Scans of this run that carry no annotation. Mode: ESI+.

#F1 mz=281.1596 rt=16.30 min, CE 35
MAJOR (above 33% of base peak): m/z 265.046
MODERATE (8-33%): m/z 266.100 / 263.116 / 235.086
MINOR (below 8%): m/z 249.104 / 272.163 / 237.045 / 166.161 / 250.165 / 221.051

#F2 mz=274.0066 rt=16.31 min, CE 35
MAJOR (above 33% of base peak): m/z 255.206 / 256.034 / 246.086 / 149.102
MODERATE (8-33%): m/z 168.113 / 199.236 / 259.254 / 230.214 / 210.135 / 265.324

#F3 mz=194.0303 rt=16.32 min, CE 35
MAJOR (above 33% of base peak): m/z 151.978
MINOR (below 8%): m/z 176.743 / 105.106

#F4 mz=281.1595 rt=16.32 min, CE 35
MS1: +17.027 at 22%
MAJOR (above 33% of base peak): m/z 265.025
MODERATE (8-33%): m/z 266.086 / 263.114
MINOR (below 8%): m/z 235.143 / 249.050 / 245.128 / 267.123 / 166.203 / 239.172 / 223.205

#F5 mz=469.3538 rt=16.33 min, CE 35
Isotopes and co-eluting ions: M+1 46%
MAJOR (above 33% of base peak): m/z 335.085 / 451.134 / 379.056
MODERATE (8-33%): m/z 433.206 / 393.976 / 307.170 / 363.038 / 245.085 / 351.866 / 353.106

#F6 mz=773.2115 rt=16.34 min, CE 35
MAJOR (above 33% of base peak): m/z 610.991 / 448.332 / 527.819 / 449.237 / 754.719 / 559.582 / 709.503 / 755.384
MODERATE (8-33%): m/z 751.938 / 430.846

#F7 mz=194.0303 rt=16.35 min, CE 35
MAJOR (above 33% of base peak): m/z 151.987
MINOR (below 8%): m/z 176.993 / 105.011

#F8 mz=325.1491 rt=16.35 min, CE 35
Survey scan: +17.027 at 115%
MAJOR (above 33% of base peak): m/z 268.167 / 269.175
MINOR (below 8%): m/z 278.949 / 308.899 / 212.067 / 307.095 / 235.093 / 265.115 / 282.101 / 281.028

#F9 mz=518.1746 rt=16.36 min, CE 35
MAJOR (above 33% of base peak): m/z 194.073
MODERATE (8-33%): m/z 152.041
MINOR (below 8%): m/z 500.024 / 503.166 / 502.190 / 474.126 / 356.142 / 471.390 / 476.864 / 482.272

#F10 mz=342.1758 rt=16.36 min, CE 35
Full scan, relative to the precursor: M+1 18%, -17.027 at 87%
MAJOR (above 33% of base peak): m/z 162.996
MODERATE (8-33%): m/z 117.054 / 295.983 / 323.720 / 273.982 / 268.039
MINOR (below 8%): m/z 325.936 / 236.112 / 300.851 / 193.957

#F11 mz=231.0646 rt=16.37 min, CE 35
MAJOR (above 33% of base peak): m/z 189.962
MODERATE (8-33%): m/z 213.039 / 207.982 / 159.069 / 216.008 / 210.081
MINOR (below 8%): m/z 215.016 / 222.128 / 185.059 / 141.081

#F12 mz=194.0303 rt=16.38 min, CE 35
MAJOR (above 33% of base peak): m/z 151.967
MINOR (below 8%): m/z 176.706 / 105.120

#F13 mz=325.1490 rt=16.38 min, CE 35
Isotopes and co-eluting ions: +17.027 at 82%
MAJOR (above 33% of base peak): m/z 268.201 / 269.251
MINOR (below 8%): m/z 309.133 / 212.022 / 279.042 / 307.078 / 235.036 / 282.079 / 213.123 / 308.324

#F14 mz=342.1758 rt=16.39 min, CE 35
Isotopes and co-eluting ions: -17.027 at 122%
MAJOR (above 33% of base peak): m/z 163.069
MODERATE (8-33%): m/z 117.088 / 274.048 / 296.070 / 268.079
MINOR (below 8%): m/z 180.139 / 326.102 / 236.146 / 249.974 / 261.091

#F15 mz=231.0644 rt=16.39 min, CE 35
MAJOR (above 33% of base peak): m/z 189.863
MODERATE (8-33%): m/z 212.997 / 207.830 / 216.050 / 185.014 / 158.945 / 221.853
MINOR (below 8%): m/z 210.040 / 215.070 / 210.936

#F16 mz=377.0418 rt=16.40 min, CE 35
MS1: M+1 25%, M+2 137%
MAJOR (above 33% of base peak): m/z 309.005 / 308.129
MINOR (below 8%): m/z 333.060 / 359.309 / 331.119

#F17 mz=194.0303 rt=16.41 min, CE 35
MAJOR (above 33% of base peak): m/z 151.994
MINOR (below 8%): m/z 105.003 / 153.057

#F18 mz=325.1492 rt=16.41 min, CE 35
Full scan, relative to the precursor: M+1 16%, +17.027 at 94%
MAJOR (above 33% of base peak): m/z 268.174 / 269.130
MINOR (below 8%): m/z 279.050 / 309.080 / 307.069 / 282.086 / 212.175 / 235.100 / 281.077 / 315.945

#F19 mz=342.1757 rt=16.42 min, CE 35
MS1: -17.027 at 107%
MAJOR (above 33% of base peak): m/z 324.716 / 162.989
MODERATE (8-33%): m/z 117.092 / 323.710 / 296.035 / 268.054 / 274.028
MINOR (below 8%): m/z 236.129 / 326.092 / 238.089

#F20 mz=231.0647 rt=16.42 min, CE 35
MAJOR (above 33% of base peak): m/z 189.890
MODERATE (8-33%): m/z 207.885 / 213.076 / 158.967 / 185.021 / 216.039 / 210.079 / 221.749
MINOR (below 8%): m/z 215.130 / 211.143

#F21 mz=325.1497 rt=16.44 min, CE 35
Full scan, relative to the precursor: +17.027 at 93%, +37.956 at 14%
MAJOR (above 33% of base peak): m/z 268.169 / 269.206
MINOR (below 8%): m/z 309.031 / 278.977 / 212.124 / 282.018 / 307.270 / 281.071 / 235.149 / 315.799

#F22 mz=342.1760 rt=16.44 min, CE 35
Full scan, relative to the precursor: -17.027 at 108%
MAJOR (above 33% of base peak): m/z 162.899 / 324.841 / 324.091
MODERATE (8-33%): m/z 117.158 / 274.092 / 296.057
MINOR (below 8%): m/z 268.109 / 180.124 / 325.996 / 300.897

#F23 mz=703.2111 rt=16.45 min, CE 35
MAJOR (above 33% of base peak): m/z 540.930 / 378.979
MODERATE (8-33%): m/z 335.126 / 333.176
MINOR (below 8%): m/z 685.254 / 289.141 / 496.799 / 360.918 / 523.059 / 294.138

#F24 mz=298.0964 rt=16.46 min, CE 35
MAJOR (above 33% of base peak): m/z 136.061
MINOR (below 8%): m/z 163.025 / 145.105 / 97.135

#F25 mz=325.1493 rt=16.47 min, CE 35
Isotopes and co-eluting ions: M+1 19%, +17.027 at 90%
MAJOR (above 33% of base peak): m/z 268.125 / 269.125
MINOR (below 8%): m/z 278.904 / 309.015 / 307.084 / 212.069 / 281.049 / 282.041 / 308.053 / 213.170

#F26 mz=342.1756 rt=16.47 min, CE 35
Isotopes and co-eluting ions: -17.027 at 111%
MAJOR (above 33% of base peak): m/z 324.773 / 162.904
MODERATE (8-33%): m/z 117.158 / 323.654 / 274.086 / 295.984
MINOR (below 8%): m/z 180.112 / 268.123 / 301.018 / 326.196

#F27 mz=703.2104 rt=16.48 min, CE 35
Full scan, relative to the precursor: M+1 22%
MAJOR (above 33% of base peak): m/z 540.857 / 378.971
MODERATE (8-33%): m/z 335.053
MINOR (below 8%): m/z 333.013 / 684.681 / 289.064 / 685.352 / 317.180 / 217.114 / 496.987

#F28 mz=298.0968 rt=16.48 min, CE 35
MAJOR (above 33% of base peak): m/z 136.084
MINOR (below 8%): m/z 163.111 / 145.071 / 97.056

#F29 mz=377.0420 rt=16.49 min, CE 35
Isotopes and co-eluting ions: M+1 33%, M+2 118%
MAJOR (above 33% of base peak): m/z 309.005
MODERATE (8-33%): m/z 307.990
MINOR (below 8%): m/z 359.082 / 330.998 / 333.001 / 361.082

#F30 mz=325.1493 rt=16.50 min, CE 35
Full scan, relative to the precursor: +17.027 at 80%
MAJOR (above 33% of base peak): m/z 268.137 / 269.133
MINOR (below 8%): m/z 309.088 / 278.981 / 307.056 / 282.011 / 212.099 / 281.053 / 213.127 / 308.077

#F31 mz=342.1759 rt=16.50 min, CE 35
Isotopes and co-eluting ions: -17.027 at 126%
MAJOR (above 33% of base peak): m/z 163.059 / 324.193 / 324.859 / 274.024 / 296.092 / 268.148 / 326.085
MODERATE (8-33%): m/z 117.094 / 180.027 / 194.088

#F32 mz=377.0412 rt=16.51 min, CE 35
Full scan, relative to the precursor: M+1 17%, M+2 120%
MAJOR (above 33% of base peak): m/z 308.964 / 308.069
MINOR (below 8%): m/z 359.178 / 333.097 / 331.151 / 361.032

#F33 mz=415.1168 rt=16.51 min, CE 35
MAJOR (above 33% of base peak): m/z 253.033 / 284.025 / 235.069
MODERATE (8-33%): m/z 294.118 / 397.133 / 122.012 / 379.099 / 247.094
MINOR (below 8%): m/z 396.234 / 406.741

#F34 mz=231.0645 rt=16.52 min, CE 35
MAJOR (above 33% of base peak): m/z 189.960
MODERATE (8-33%): m/z 213.060 / 207.780 / 215.938 / 159.073 / 185.013 / 215.149 / 210.123
MINOR (below 8%): m/z 221.885 / 211.143

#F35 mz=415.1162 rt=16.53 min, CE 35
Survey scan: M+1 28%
MAJOR (above 33% of base peak): m/z 252.978 / 284.023
MODERATE (8-33%): m/z 235.062 / 294.131 / 122.071
MINOR (below 8%): m/z 247.016 / 397.169 / 396.331 / 378.937 / 406.292

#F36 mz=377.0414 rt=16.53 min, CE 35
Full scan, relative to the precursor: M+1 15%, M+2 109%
MAJOR (above 33% of base peak): m/z 308.960
MODERATE (8-33%): m/z 307.997
MINOR (below 8%): m/z 359.266

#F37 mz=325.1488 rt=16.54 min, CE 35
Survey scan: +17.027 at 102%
MAJOR (above 33% of base peak): m/z 268.161 / 269.204
MINOR (below 8%): m/z 278.909 / 309.074 / 212.124 / 307.206 / 281.972 / 281.076 / 308.336 / 315.781

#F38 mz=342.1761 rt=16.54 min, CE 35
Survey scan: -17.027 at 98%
MAJOR (above 33% of base peak): m/z 324.206 / 296.073 / 273.945 / 268.184 / 326.019 / 162.986
MODERATE (8-33%): m/z 326.977 / 236.224 / 180.097 / 250.093

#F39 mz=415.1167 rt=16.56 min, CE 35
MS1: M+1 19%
MAJOR (above 33% of base peak): m/z 252.976 / 284.136
MODERATE (8-33%): m/z 235.090 / 294.130 / 122.043
MINOR (below 8%): m/z 247.100 / 397.157 / 396.220 / 276.213 / 300.256

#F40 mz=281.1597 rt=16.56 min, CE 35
MAJOR (above 33% of base peak): m/z 265.037 / 263.149
MODERATE (8-33%): m/z 245.106 / 266.075
MINOR (below 8%): m/z 249.011 / 240.109 / 235.086 / 237.058 / 166.166 / 208.997

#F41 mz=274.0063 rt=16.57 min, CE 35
MAJOR (above 33% of base peak): m/z 255.194 / 256.088 / 246.166
MODERATE (8-33%): m/z 233.089 / 265.291 / 245.290 / 186.072 / 229.982 / 257.154 / 213.991

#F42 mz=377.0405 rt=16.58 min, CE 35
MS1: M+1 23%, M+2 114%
MAJOR (above 33% of base peak): m/z 308.967 / 308.053
MINOR (below 8%): m/z 359.068

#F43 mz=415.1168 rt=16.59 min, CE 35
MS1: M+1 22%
MAJOR (above 33% of base peak): m/z 253.024 / 284.089
MODERATE (8-33%): m/z 235.078 / 294.124 / 122.062
MINOR (below 8%): m/z 247.064 / 397.176 / 231.178 / 276.169 / 396.082

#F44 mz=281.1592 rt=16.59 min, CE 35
MAJOR (above 33% of base peak): m/z 265.042 / 263.138
MODERATE (8-33%): m/z 245.137 / 266.134
MINOR (below 8%): m/z 239.976 / 248.964 / 237.038 / 166.157 / 234.976 / 209.058

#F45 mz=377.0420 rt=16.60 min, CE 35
MAJOR (above 33% of base peak): m/z 309.070
MODERATE (8-33%): m/z 307.986
MINOR (below 8%): m/z 359.208 / 361.251

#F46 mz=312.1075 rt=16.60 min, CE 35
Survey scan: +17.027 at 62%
MAJOR (above 33% of base peak): m/z 284.060 / 245.981
MODERATE (8-33%): m/z 270.006 / 248.084 / 294.220 / 204.014 / 296.054
MINOR (below 8%): m/z 177.029 / 206.031 / 247.111

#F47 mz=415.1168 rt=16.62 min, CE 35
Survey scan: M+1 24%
MAJOR (above 33% of base peak): m/z 253.072 / 284.137
MODERATE (8-33%): m/z 235.227 / 294.113 / 122.131
MINOR (below 8%): m/z 247.088 / 397.052 / 231.183 / 300.113 / 396.173

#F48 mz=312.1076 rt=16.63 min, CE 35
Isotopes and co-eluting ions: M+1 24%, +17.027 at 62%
MAJOR (above 33% of base peak): m/z 283.974 / 246.070
MODERATE (8-33%): m/z 269.961 / 248.035 / 294.132 / 295.867 / 204.045 / 205.938
MINOR (below 8%): m/z 266.122 / 296.952

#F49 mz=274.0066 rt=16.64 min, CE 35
MAJOR (above 33% of base peak): m/z 256.107 / 255.149 / 246.215 / 228.144
MODERATE (8-33%): m/z 253.024 / 243.766 / 217.273 / 232.991 / 217.986 / 163.107

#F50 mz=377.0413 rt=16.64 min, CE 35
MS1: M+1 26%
MAJOR (above 33% of base peak): m/z 308.996 / 307.993
MINOR (below 8%): m/z 359.238

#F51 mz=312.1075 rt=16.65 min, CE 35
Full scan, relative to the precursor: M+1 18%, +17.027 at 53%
MAJOR (above 33% of base peak): m/z 283.973 / 246.078
MODERATE (8-33%): m/z 269.923 / 293.925 / 248.064 / 204.068 / 206.047 / 296.018
MINOR (below 8%): m/z 247.014 / 114.093

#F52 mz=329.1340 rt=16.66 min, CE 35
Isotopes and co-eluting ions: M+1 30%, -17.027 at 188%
MAJOR (above 33% of base peak): m/z 311.296 / 252.917 / 283.023 / 250.810
MODERATE (8-33%): m/z 320.157 / 288.107 / 286.044 / 299.075 / 285.207
MINOR (below 8%): m/z 314.733

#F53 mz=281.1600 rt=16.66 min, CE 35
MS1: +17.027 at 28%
MAJOR (above 33% of base peak): m/z 265.032 / 263.235 / 245.180
MODERATE (8-33%): m/z 266.063 / 237.098 / 239.975
MINOR (below 8%): m/z 249.046 / 271.783 / 257.813 / 235.018

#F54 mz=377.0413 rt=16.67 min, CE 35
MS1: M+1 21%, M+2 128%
MAJOR (above 33% of base peak): m/z 309.066
MODERATE (8-33%): m/z 307.981
MINOR (below 8%): m/z 359.284 / 360.979 / 330.276

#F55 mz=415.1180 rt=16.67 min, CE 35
MAJOR (above 33% of base peak): m/z 252.984 / 283.911 / 235.050
MODERATE (8-33%): m/z 326.954 / 294.207 / 397.288 / 406.115 / 231.169 / 247.078 / 357.026

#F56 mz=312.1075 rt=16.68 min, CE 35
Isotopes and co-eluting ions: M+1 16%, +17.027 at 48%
MAJOR (above 33% of base peak): m/z 284.046 / 246.136
MODERATE (8-33%): m/z 269.910 / 293.978 / 248.034 / 203.992 / 295.992
MINOR (below 8%): m/z 247.169 / 114.156 / 266.136

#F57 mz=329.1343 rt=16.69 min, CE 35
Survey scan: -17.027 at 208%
MAJOR (above 33% of base peak): m/z 252.949 / 310.978 / 250.952 / 311.845 / 288.040 / 285.150 / 298.977 / 301.289
MODERATE (8-33%): m/z 286.151 / 297.082

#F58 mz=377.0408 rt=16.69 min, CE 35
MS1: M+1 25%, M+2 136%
MAJOR (above 33% of base peak): m/z 308.961
MODERATE (8-33%): m/z 307.985
MINOR (below 8%): m/z 359.158

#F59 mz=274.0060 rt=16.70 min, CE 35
MAJOR (above 33% of base peak): m/z 264.704 / 246.159 / 228.176 / 217.185 / 256.301
MODERATE (8-33%): m/z 210.100 / 232.890 / 230.069 / 250.729 / 252.957

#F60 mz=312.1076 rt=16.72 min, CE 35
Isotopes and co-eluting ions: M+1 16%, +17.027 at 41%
MAJOR (above 33% of base peak): m/z 284.133 / 246.035 / 293.986
MODERATE (8-33%): m/z 248.113 / 270.035 / 296.159 / 204.036 / 266.176 / 206.087
MINOR (below 8%): m/z 249.118

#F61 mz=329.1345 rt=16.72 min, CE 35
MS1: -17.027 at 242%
MAJOR (above 33% of base peak): m/z 253.066 / 283.130 / 311.939 / 250.949 / 311.210
MODERATE (8-33%): m/z 285.242 / 288.095 / 174.907 / 286.292 / 268.934

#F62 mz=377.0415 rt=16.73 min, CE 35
MAJOR (above 33% of base peak): m/z 309.053
MODERATE (8-33%): m/z 308.003
MINOR (below 8%): m/z 359.180 / 367.841

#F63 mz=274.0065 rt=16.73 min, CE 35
MAJOR (above 33% of base peak): m/z 246.047 / 230.102 / 256.295 / 217.056 / 210.004 / 228.178
MODERATE (8-33%): m/z 201.150 / 232.272 / 199.144 / 187.088

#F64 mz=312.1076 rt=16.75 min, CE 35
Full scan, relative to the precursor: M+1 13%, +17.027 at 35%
MAJOR (above 33% of base peak): m/z 284.005 / 246.044 / 294.014
MODERATE (8-33%): m/z 248.084 / 269.986 / 204.083 / 114.125 / 295.974 / 267.050 / 211.179

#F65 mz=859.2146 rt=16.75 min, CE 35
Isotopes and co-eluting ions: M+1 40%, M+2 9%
MAJOR (above 33% of base peak): m/z 697.038 / 287.114 / 448.992
MODERATE (8-33%): m/z 534.961
MINOR (below 8%): m/z 329.100 / 767.448 / 841.353 / 517.268 / 299.201 / 353.202

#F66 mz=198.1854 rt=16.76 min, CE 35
MAJOR (above 33% of base peak): m/z 83.104 / 69.100 / 81.108 / 93.083 / 114.142 / 180.030
MODERATE (8-33%): m/z 156.087 / 181.230 / 79.086 / 138.166

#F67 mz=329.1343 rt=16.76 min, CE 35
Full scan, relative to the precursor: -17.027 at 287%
MAJOR (above 33% of base peak): m/z 252.973 / 311.079 / 283.191 / 319.808 / 251.045 / 320.747 / 285.193 / 288.002
MODERATE (8-33%): m/z 313.031 / 175.023

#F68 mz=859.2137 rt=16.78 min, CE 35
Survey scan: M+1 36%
MAJOR (above 33% of base peak): m/z 697.032 / 287.221
MODERATE (8-33%): m/z 449.078 / 535.078 / 329.200
MINOR (below 8%): m/z 765.573 / 517.029 / 841.225 / 751.686 / 413.218

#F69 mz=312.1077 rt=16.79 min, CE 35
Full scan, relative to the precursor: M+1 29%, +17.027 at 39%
MAJOR (above 33% of base peak): m/z 284.022 / 246.172
MODERATE (8-33%): m/z 269.952 / 293.936 / 248.055 / 204.041 / 295.992 / 206.076
MINOR (below 8%): m/z 247.164 / 294.936

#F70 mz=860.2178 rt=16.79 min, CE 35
MAJOR (above 33% of base peak): m/z 697.947 / 697.144 / 287.112 / 448.919
MODERATE (8-33%): m/z 449.981 / 535.208 / 698.573
MINOR (below 8%): m/z 842.504 / 536.051 / 612.334

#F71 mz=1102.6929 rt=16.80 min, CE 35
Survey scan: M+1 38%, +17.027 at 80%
MAJOR (above 33% of base peak): m/z 666.244 / 665.246 / 1084.589
MODERATE (8-33%): m/z 648.357 / 647.289 / 1044.510 / 485.234 / 486.256 / 892.509 / 1083.719

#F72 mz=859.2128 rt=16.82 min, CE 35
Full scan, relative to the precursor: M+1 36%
MAJOR (above 33% of base peak): m/z 697.078 / 287.112 / 449.059
MODERATE (8-33%): m/z 535.036
MINOR (below 8%): m/z 328.911 / 678.842 / 431.080 / 840.919 / 766.379 / 785.508

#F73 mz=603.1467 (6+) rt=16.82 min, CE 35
MAJOR (above 33% of base peak): m/z 675.240
MODERATE (8-33%): m/z 671.666 / 581.307 / 652.094 / 588.751 / 589.984 / 638.161 / 851.190
MINOR (below 8%): m/z 653.565 / 532.077

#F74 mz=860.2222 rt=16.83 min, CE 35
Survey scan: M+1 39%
MAJOR (above 33% of base peak): m/z 698.010 / 287.131 / 696.965 / 288.176
MODERATE (8-33%): m/z 448.881 / 450.102 / 841.387
MINOR (below 8%): m/z 534.882 / 312.109 / 535.935

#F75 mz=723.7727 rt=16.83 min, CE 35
MAJOR (above 33% of base peak): m/z 706.192 / 697.372 / 702.530 / 700.586 / 675.103
MODERATE (8-33%): m/z 682.795 / 708.299 / 679.502 / 686.362 / 671.297

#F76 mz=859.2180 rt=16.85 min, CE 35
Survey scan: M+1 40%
MAJOR (above 33% of base peak): m/z 697.108 / 287.080
MODERATE (8-33%): m/z 449.060 / 535.135 / 696.407
MINOR (below 8%): m/z 840.944 / 328.995 / 840.163 / 373.329 / 516.854

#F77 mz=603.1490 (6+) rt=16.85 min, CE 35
MAJOR (above 33% of base peak): m/z 675.215
MODERATE (8-33%): m/z 671.582 / 588.664 / 652.039 / 581.205 / 590.149 / 796.883
MINOR (below 8%): m/z 703.069 / 567.872 / 585.731

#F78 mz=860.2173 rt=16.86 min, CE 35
MAJOR (above 33% of base peak): m/z 698.028 / 287.112 / 696.969 / 449.081
MODERATE (8-33%): m/z 535.151 / 288.145 / 739.467 / 450.151 / 536.186 / 842.155

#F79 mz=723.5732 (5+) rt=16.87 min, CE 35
MAJOR (above 33% of base peak): m/z 843.678 / 807.079 / 814.621 / 706.048 / 796.990
MODERATE (8-33%): m/z 697.176 / 700.840 / 702.525 / 816.870 / 882.422

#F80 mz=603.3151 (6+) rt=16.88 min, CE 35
MAJOR (above 33% of base peak): m/z 675.179
MODERATE (8-33%): m/z 581.297 / 652.151 / 671.489 / 590.127 / 797.023 / 567.906 / 851.046 / 583.788 / 588.151

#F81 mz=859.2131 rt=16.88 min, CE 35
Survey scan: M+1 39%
MAJOR (above 33% of base peak): m/z 697.042 / 287.151
MODERATE (8-33%): m/z 449.018 / 534.963
MINOR (below 8%): m/z 329.205 / 517.060 / 690.817 / 812.554 / 831.727 / 840.683

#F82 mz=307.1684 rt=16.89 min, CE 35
MAJOR (above 33% of base peak): m/z 243.169
MODERATE (8-33%): m/z 215.154 / 265.863 / 262.160
MINOR (below 8%): m/z 289.116 / 261.128 / 280.120 / 244.115

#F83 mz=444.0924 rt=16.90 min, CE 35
MAJOR (above 33% of base peak): m/z 380.080 / 348.132
MODERATE (8-33%): m/z 315.006 / 219.114
MINOR (below 8%): m/z 426.124 / 251.094 / 398.146 / 414.139 / 217.164 / 305.232

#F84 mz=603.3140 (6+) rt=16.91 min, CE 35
MAJOR (above 33% of base peak): m/z 675.151
MODERATE (8-33%): m/z 671.526 / 581.210 / 588.129 / 637.801 / 652.138 / 851.215 / 796.781 / 590.118 / 567.910

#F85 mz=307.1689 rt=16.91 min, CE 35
MAJOR (above 33% of base peak): m/z 243.158 / 215.179
MODERATE (8-33%): m/z 265.941 / 262.104
MINOR (below 8%): m/z 261.097 / 289.091 / 244.060

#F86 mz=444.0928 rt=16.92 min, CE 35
MAJOR (above 33% of base peak): m/z 380.051 / 348.137
MODERATE (8-33%): m/z 314.892 / 219.057
MINOR (below 8%): m/z 251.038 / 398.068 / 414.155 / 426.169 / 217.129 / 368.882

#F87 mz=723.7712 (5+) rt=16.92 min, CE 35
MAJOR (above 33% of base peak): m/z 843.697 / 706.135 / 807.046 / 697.381
MODERATE (8-33%): m/z 814.877 / 702.426 / 857.651 / 700.923 / 796.669 / 797.354

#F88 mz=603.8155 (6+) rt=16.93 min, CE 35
MAJOR (above 33% of base peak): m/z 675.167
MODERATE (8-33%): m/z 671.502 / 652.282 / 588.151 / 581.166 / 657.510 / 590.106 / 637.688 / 568.283 / 703.079

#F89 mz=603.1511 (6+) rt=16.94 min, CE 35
MAJOR (above 33% of base peak): m/z 675.230
MODERATE (8-33%): m/z 581.321 / 588.375 / 652.092 / 590.134 / 671.684 / 797.021 / 587.667
MINOR (below 8%): m/z 851.116 / 653.846

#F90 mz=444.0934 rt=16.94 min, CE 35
MAJOR (above 33% of base peak): m/z 380.094 / 348.102
MODERATE (8-33%): m/z 314.990 / 219.156
MINOR (below 8%): m/z 398.178 / 251.066 / 426.038 / 414.065 / 368.992 / 217.154

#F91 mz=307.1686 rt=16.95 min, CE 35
MAJOR (above 33% of base peak): m/z 243.172 / 215.100
MODERATE (8-33%): m/z 265.902 / 262.104
MINOR (below 8%): m/z 289.078 / 244.083 / 283.238 / 261.051 / 279.912

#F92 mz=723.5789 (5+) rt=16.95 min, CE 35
MAJOR (above 33% of base peak): m/z 843.617 / 796.967 / 807.115
MODERATE (8-33%): m/z 814.716 / 706.155 / 697.115 / 702.488 / 700.981 / 857.536 / 674.973

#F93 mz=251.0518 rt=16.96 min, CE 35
MAJOR (above 33% of base peak): m/z 208.979 / 233.871
MODERATE (8-33%): m/z 112.085 / 177.130 / 234.909
MINOR (below 8%): m/z 143.140 / 188.091 / 148.031 / 130.097 / 131.131

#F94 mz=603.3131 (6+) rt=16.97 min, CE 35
MAJOR (above 33% of base peak): m/z 675.196
MODERATE (8-33%): m/z 671.653 / 581.304 / 588.708 / 652.459 / 797.114 / 589.868 / 851.122
MINOR (below 8%): m/z 638.748 / 587.947

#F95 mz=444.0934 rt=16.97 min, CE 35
MAJOR (above 33% of base peak): m/z 380.069 / 348.189
MODERATE (8-33%): m/z 219.142 / 314.980
MINOR (below 8%): m/z 398.120 / 251.089 / 426.098 / 414.144 / 339.042 / 217.098

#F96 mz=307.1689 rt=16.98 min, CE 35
MAJOR (above 33% of base peak): m/z 243.173 / 215.148 / 265.974
MODERATE (8-33%): m/z 262.092
MINOR (below 8%): m/z 289.175 / 261.142 / 244.166 / 130.116 / 283.230 / 134.169

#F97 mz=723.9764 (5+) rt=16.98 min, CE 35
MAJOR (above 33% of base peak): m/z 843.800 / 814.955 / 697.335 / 702.503
MODERATE (8-33%): m/z 706.168 / 807.281 / 701.051 / 792.603 / 843.033 / 796.670

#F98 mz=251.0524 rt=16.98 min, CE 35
MAJOR (above 33% of base peak): m/z 208.926 / 233.864
MODERATE (8-33%): m/z 112.056 / 177.066 / 235.055
MINOR (below 8%): m/z 143.106 / 188.047 / 130.139 / 209.985 / 148.043

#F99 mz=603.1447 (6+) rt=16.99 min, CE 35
MAJOR (above 33% of base peak): m/z 675.156
MODERATE (8-33%): m/z 652.105 / 581.306 / 588.567 / 590.015 / 671.753 / 851.213
MINOR (below 8%): m/z 567.885 / 591.028 / 657.353

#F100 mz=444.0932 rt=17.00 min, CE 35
MAJOR (above 33% of base peak): m/z 380.057 / 348.124
MODERATE (8-33%): m/z 314.921 / 219.091
MINOR (below 8%): m/z 398.130 / 426.046 / 251.152 / 414.153 / 339.184 / 369.038

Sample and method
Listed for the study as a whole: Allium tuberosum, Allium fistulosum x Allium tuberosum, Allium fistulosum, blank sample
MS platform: LTQ-FT (Thermo Fisher Scientific)
Sample: tissue: leaf; organism: Allium tuberosum; cultivar: Kinumidori
Project: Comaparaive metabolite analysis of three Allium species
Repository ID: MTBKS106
